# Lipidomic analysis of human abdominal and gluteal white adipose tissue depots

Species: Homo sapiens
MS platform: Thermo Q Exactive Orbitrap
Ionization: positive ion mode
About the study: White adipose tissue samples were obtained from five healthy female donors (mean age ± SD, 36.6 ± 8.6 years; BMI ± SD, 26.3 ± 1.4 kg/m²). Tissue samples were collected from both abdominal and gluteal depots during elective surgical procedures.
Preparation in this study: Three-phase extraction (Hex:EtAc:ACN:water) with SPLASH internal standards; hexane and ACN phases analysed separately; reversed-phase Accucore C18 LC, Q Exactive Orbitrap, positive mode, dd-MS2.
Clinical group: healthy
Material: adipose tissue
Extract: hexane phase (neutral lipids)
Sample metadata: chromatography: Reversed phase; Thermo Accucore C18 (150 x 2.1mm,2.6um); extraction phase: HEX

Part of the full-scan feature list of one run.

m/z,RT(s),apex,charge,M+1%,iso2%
655.3363,829,1.5e5,-,-,-
694.5984,829,1.3e5,-,-,-
388.3428,829,1.3e5,-,-,-
433.3320,829,1.2e5,-,-,-
630.6194,829,1.1e5,-,-,-
375.3222,829,8.7e4,-,-,-
259.1908,829,8.3e4,-,-,-
725.5185,829,8.3e4,-,-,-
363.2532,829,8.0e4,-,-,-
502.4113,829,7.9e4,-,-,-
301.2935,829,7.7e4,-,-,-
646.6148,831,5.5e5,-,-,-
730.5991,831,2.7e5,-,-,-
631.5286,831,2.7e5,-,-,-
832.7040,831,2.3e5,1,45,-
464.3746,831,1.1e5,-,-,-
821.7435,831,8.8e4,-,-,-
537.3566,831,8.6e4,-,-,-
682.3641,831,8.2e4,-,-,-
439.8726,831,7.7e4,-,-,-
659.2884,831,6.9e4,-,-,-
476.3087,831,6.3e4,-,-,-
436.3428,834,1.1e6,-,-,-
837.6583,834,1.4e5,-,-,-
578.5883,837,9.9e5,1,39,-
600.5723,837,3.3e5,-,-,-
358.2014,837,2.3e5,-,-,-
605.5129,837,2.0e5,-,-,-
813.6024,837,1.1e5,-,-,-
675.4970,839,7.8e5,1,43,15
792.6722,839,6.8e5,1,54,28
797.6277,839,5.6e5,1,49,-
683.6030,839,3.3e5,-,-,-
820.7030,839,8.6e4,-,-,-
563.8225,839,6.8e4,-,-,-
766.6563,842,1.2e6,1,57,16
771.6119,842,1.0e6,1,54,15
737.5704,842,3.6e5,1,47,-
787.5857,842,2.0e5,1,49,-
269.2266,842,1.6e5,-,-,-
